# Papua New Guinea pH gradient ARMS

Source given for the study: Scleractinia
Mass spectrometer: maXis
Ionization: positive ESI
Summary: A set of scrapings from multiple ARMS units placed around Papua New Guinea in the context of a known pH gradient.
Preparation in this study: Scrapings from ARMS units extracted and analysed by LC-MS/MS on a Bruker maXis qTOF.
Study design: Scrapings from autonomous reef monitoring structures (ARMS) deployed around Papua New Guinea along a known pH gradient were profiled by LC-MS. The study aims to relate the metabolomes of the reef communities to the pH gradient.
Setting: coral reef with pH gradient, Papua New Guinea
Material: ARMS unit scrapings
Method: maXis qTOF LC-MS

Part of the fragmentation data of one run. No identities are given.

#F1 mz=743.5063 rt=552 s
{158.959, 178}
{200.951, 583}
{201.955, 207}
{265.962, 227}
{335.016, 155}
{336.925, 609}
{353.252, 160}
{404.920, 160}
{540.811, 178}
{569.786, 178}
{692.814, 155}
{741.463, 166}
{741.617, 294}
{743.515, 1000}

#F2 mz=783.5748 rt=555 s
{158.960, 207}
{226.949, 118}
{260.205, 110}
{294.937, 133}
{310.932, 144}
{362.942, 118}
{378.903, 237}
{391.183, 146}
{393.297, 1000}
{394.304, 188}
{404.933, 114}
{413.264, 681}
{414.272, 243}
{447.911, 110}

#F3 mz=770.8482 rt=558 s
{150.136, 93}
{158.964, 144}
{197.081, 91}
{226.951, 1000}
{226.995, 90}
{227.956, 93}
{228.961, 133}
{242.922, 121}
{294.938, 132}
{362.924, 662}
{413.269, 99}
{430.916, 187}
{564.920, 90}
{566.883, 99}

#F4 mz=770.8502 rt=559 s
{200.943, 170}
{226.953, 1000}
{294.939, 299}
{339.090, 162}
{340.285, 139}
{362.926, 954}
{399.210, 193}
{413.262, 193}
{430.912, 727}
{433.352, 167}
{476.875, 150}
{540.903, 144}
{638.285, 201}
{709.180, 142}

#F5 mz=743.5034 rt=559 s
{200.951, 625}
{201.963, 203}
{226.949, 449}
{266.961, 358}
{336.927, 1000}
{336.964, 213}
{360.327, 206}
{378.936, 216}
{404.920, 541}
{446.908, 182}
{467.878, 236}
{472.899, 260}
{498.902, 209}
{743.510, 480}

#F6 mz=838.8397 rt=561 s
{146.974, 150}
{226.952, 576}
{227.955, 145}
{294.940, 174}
{362.926, 905}
{363.929, 216}
{427.282, 142}
{430.915, 1000}
{431.912, 203}
{433.943, 155}
{434.910, 150}
{498.906, 371}
{568.908, 166}
{637.286, 213}

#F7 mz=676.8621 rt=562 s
{133.107, 251}
{158.964, 191}
{200.951, 1000}
{223.092, 195}
{226.945, 551}
{244.930, 224}
{268.935, 208}
{336.929, 578}
{338.938, 234}
{378.922, 224}
{394.297, 198}
{404.924, 191}
{444.940, 195}
{582.851, 191}

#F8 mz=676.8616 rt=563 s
{158.964, 159}
{200.952, 1000}
{226.950, 224}
{268.941, 142}
{307.145, 144}
{309.126, 128}
{336.924, 458}
{336.957, 170}
{337.939, 193}
{374.239, 146}
{394.301, 115}
{415.224, 117}
{515.894, 119}
{609.238, 133}

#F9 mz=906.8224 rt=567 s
{226.953, 412}
{362.925, 489}
{368.987, 191}
{430.918, 1000}
{443.879, 160}
{498.904, 403}
{499.908, 169}
{500.920, 178}
{563.792, 169}
{566.895, 338}
{567.886, 225}
{568.897, 163}
{706.541, 252}
{770.562, 178}

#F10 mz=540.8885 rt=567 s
{46.035, 76}
{128.952, 56}
{142.937, 82}
{158.961, 142}
{197.975, 75}
{198.768, 98}
{200.949, 1000}
{201.956, 120}
{202.959, 63}
{226.954, 62}
{265.957, 63}
{476.309, 59}
{483.227, 53}
{484.295, 80}

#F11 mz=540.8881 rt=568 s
{129.987, 116}
{158.958, 181}
{176.984, 124}
{200.950, 1000}
{202.999, 83}
{226.944, 120}
{232.903, 98}
{252.882, 148}
{265.963, 81}
{270.975, 85}
{349.234, 98}
{358.835, 146}
{375.310, 114}
{539.277, 104}

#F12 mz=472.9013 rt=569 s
{129.985, 177}
{132.988, 159}
{158.964, 174}
{197.077, 183}
{200.950, 1000}
{226.956, 159}
{323.198, 140}
{408.769, 146}
{417.299, 107}
{425.326, 125}
{470.329, 116}
{471.367, 183}

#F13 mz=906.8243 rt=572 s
{158.964, 179}
{226.949, 333}
{261.079, 125}
{281.133, 127}
{362.924, 335}
{363.932, 119}
{430.915, 1000}
{498.905, 579}
{541.889, 107}
{566.888, 267}
{567.891, 168}
{634.872, 109}
{705.269, 144}
{770.848, 138}

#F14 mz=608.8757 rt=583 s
{129.991, 99}
{150.052, 97}
{158.962, 92}
{174.949, 81}
{200.951, 1000}
{201.951, 96}
{226.947, 89}
{265.960, 97}
{283.279, 104}
{310.930, 83}
{311.932, 115}
{362.936, 81}
{378.904, 97}
{406.114, 83}

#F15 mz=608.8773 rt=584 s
{158.968, 109}
{200.951, 1000}
{201.955, 133}
{226.948, 419}
{243.816, 135}
{265.965, 120}
{266.976, 109}
{304.191, 107}
{336.929, 824}
{404.920, 294}
{430.911, 148}
{472.901, 193}
{606.447, 120}
{607.294, 118}

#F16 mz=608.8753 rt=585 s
{158.959, 99}
{175.954, 119}
{179.067, 90}
{199.980, 104}
{200.951, 1000}
{201.954, 166}
{202.954, 123}
{226.948, 172}
{250.103, 103}
{336.926, 300}
{352.897, 121}
{401.930, 88}
{404.925, 103}
{543.401, 108}

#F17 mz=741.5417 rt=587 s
{158.959, 184}
{173.075, 184}
{226.950, 1000}
{243.938, 194}
{336.927, 394}
{362.920, 310}
{404.916, 390}
{430.912, 239}
{469.914, 303}
{472.901, 394}
{540.891, 287}
{566.894, 223}
{608.883, 229}
{741.534, 658}

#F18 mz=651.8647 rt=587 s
{158.961, 418}
{174.951, 291}
{192.912, 192}
{200.948, 322}
{226.946, 1000}
{243.938, 308}
{265.958, 182}
{279.094, 202}
{413.276, 175}
{446.891, 171}
{452.280, 202}
{463.878, 178}
{469.941, 240}
{648.430, 178}

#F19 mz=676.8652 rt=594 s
{158.966, 141}
{200.949, 149}
{226.953, 493}
{226.984, 134}
{265.961, 317}
{336.926, 1000}
{337.934, 234}
{339.009, 166}
{378.920, 129}
{404.914, 788}
{447.889, 202}
{472.891, 407}
{473.826, 139}
{573.860, 134}

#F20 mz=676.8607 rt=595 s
{158.971, 179}
{226.952, 658}
{239.967, 156}
{268.939, 153}
{270.980, 144}
{336.927, 672}
{338.926, 167}
{362.927, 219}
{404.912, 1000}
{472.911, 449}
{540.913, 177}
{583.882, 256}
{650.887, 191}
{669.850, 144}

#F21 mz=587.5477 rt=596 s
{164.921, 151}
{226.950, 300}
{227.953, 146}
{244.978, 175}
{314.088, 130}
{325.163, 146}
{336.929, 251}
{337.225, 120}
{362.932, 191}
{401.939, 120}
{404.915, 159}
{495.981, 170}
{585.485, 279}
{587.547, 1000}

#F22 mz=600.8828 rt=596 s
{158.965, 478}
{200.952, 318}
{223.117, 171}
{226.952, 1000}
{260.928, 164}
{326.893, 194}
{328.917, 174}
{355.921, 191}
{362.927, 552}
{430.914, 615}
{434.899, 191}
{462.877, 167}
{462.967, 184}
{599.346, 234}

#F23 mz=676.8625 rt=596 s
{200.952, 261}
{226.952, 344}
{265.964, 261}
{336.924, 1000}
{337.930, 174}
{362.923, 209}
{404.917, 970}
{430.912, 161}
{446.879, 157}
{472.911, 588}
{540.883, 168}
{566.884, 135}
{598.850, 144}
{634.858, 135}

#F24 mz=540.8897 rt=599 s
{90.978, 96}
{129.984, 187}
{158.963, 294}
{200.949, 1000}
{224.938, 96}
{226.949, 444}
{230.924, 99}
{242.930, 160}
{243.934, 105}
{252.876, 133}
{335.229, 94}
{378.907, 94}
{455.318, 101}
{539.365, 119}

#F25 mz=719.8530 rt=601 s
{158.964, 143}
{226.950, 1000}
{239.964, 175}
{243.939, 384}
{289.144, 160}
{294.936, 130}
{320.863, 133}
{362.924, 188}
{378.917, 193}
{420.881, 138}
{430.901, 213}
{449.891, 140}
{472.010, 133}
{524.455, 133}

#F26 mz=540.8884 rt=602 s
{106.952, 109}
{129.986, 95}
{151.970, 87}
{197.972, 102}
{200.950, 1000}
{201.951, 151}
{226.954, 152}
{233.085, 92}
{251.158, 89}
{252.875, 107}
{301.127, 95}
{382.835, 92}
{525.284, 92}
{539.307, 154}

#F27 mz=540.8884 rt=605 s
{158.963, 323}
{197.972, 182}
{200.951, 1000}
{201.956, 514}
{202.954, 147}
{219.949, 153}
{226.949, 738}
{227.949, 153}
{265.964, 185}
{268.951, 163}
{298.904, 150}
{336.934, 169}
{364.258, 256}
{538.530, 166}

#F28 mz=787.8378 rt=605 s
{158.963, 369}
{162.943, 156}
{226.950, 1000}
{267.266, 154}
{310.928, 191}
{362.918, 543}
{362.946, 178}
{378.912, 171}
{379.926, 161}
{430.912, 232}
{447.895, 313}
{515.896, 240}
{566.892, 156}
{614.831, 166}

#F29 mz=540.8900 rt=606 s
{129.988, 133}
{135.002, 158}
{158.961, 133}
{158.976, 253}
{162.018, 133}
{174.957, 139}
{197.975, 194}
{200.952, 1000}
{226.947, 350}
{310.913, 144}
{327.236, 181}
{456.875, 153}
{538.152, 144}
{539.332, 175}

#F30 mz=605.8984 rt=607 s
{128.950, 132}
{129.984, 222}
{158.969, 125}
{173.077, 141}
{200.951, 1000}
{208.949, 134}
{221.964, 134}
{226.952, 498}
{227.952, 149}
{265.958, 203}
{310.913, 160}
{336.923, 177}
{337.928, 127}
{603.441, 208}
